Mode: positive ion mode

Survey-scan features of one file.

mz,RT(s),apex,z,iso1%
529.420,962,1.3e2,-,-
602.557,962,1.3e2,-,-
591.557,962,1.1e2,-,-
660.445,962,1.0e2,-,-
512.514,962,9.6e1,-,-
530.453,962,9.2e1,-,-
443.338,962,8.7e1,-,-
660.640,962,8.3e1,-,-
474.392,962,6.1e1,-,-
703.532,962,5.6e1,-,-
712.607,962,5.3e1,-,-
702.538,962,1.3e2,-,-
628.541,962,1.1e2,-,-
546.503,962,1.0e2,-,-
648.633,962,1.0e2,-,-
527.433,962,9.2e1,-,-
746.574,962,8.9e1,-,-
638.657,962,8.3e1,-,-
488.408,962,6.7e1,-,-
539.415,962,4.6e1,-,-
674.474,962,4.4e1,-,-
760.579,962,4.2e1,-,-
756.632,962,4.0e1,-,-
675.646,962,4.0e1,-,-
447.361,963,1.0e2,-,-
451.388,963,8.4e1,-,-
310.582,963,8.1e1,-,-
433.346,963,7.8e1,-,-
419.329,963,4.7e1,-,-
791.604,963,3.7e1,-,-
489.413,963,9.1e1,-,-
662.649,963,8.9e1,-,-
426.394,963,8.7e1,-,-
461.376,963,8.5e1,-,-
499.402,963,7.6e1,-,-
684.606,963,7.1e1,-,-
624.642,963,7.0e1,-,-
641.557,963,6.0e1,-,-
508.480,964,1.3e2,-,-
441.360,964,1.3e2,-,-
681.449,964,1.2e2,-,-
584.498,964,1.1e2,-,-
622.623,964,1.1e2,-,-
200.166,964,9.2e1,-,-
744.569,964,4.7e1,-,-
634.622,965,1.2e2,-,-
574.532,965,1.2e2,-,-
487.375,965,1.0e2,-,-
228.195,965,1.0e2,-,-
547.488,965,1.0e2,-,-
636.627,965,9.6e1,-,-
493.436,965,9.5e1,-,-
459.354,965,9.3e1,-,-
607.601,965,7.4e1,-,-
516.436,965,7.2e1,-,-
397.338,965,7.0e1,-,-
697.602,965,4.8e1,-,-
405.326,965,3.8e1,-,-
588.544,965,1.4e2,-,-
556.450,965,1.3e2,-,-
557.462,965,1.2e2,-,-
656.562,965,1.0e2,-,-
478.428,965,9.4e1,-,-
610.622,965,8.1e1,-,-
545.474,965,8.1e1,-,-
650.656,965,8.0e1,-,-
654.573,965,6.0e1,-,-
275.272,965,5.7e1,-,-
666.674,965,5.5e1,-,-
688.667,965,5.2e1,-,-
449.380,966,1.0e2,-,-
599.515,966,8.8e1,-,-
585.501,966,8.8e1,-,-
662.659,966,8.7e1,-,-
674.656,966,7.9e1,-,-
569.472,966,7.2e1,-,-
427.385,966,7.0e1,-,-
367.315,966,5.8e1,-,-
682.445,966,5.4e1,-,-
393.322,966,5.0e1,-,-
705.551,966,4.3e1,-,-
618.591,966,1.2e2,-,-
521.476,966,1.2e2,-,-
573.481,966,1.2e2,-,-
588.540,966,1.2e2,-,-
551.528,966,1.1e2,-,-
632.606,966,1.1e2,-,-
630.589,966,1.0e2,-,-
451.393,966,1.0e2,-,-
477.414,966,9.6e1,-,-
541.443,966,7.8e1,-,-
540.435,966,7.8e1,-,-
555.457,966,5.8e1,-,-
639.646,966,4.3e1,-,-
395.342,966,4.2e1,-,-
102.091,966,4.0e1,-,-
500.516,966,3.8e1,-,-
587.511,967,8.4e1,-,-
143.962,967,7.4e1,-,-
500.411,967,7.0e1,-,-
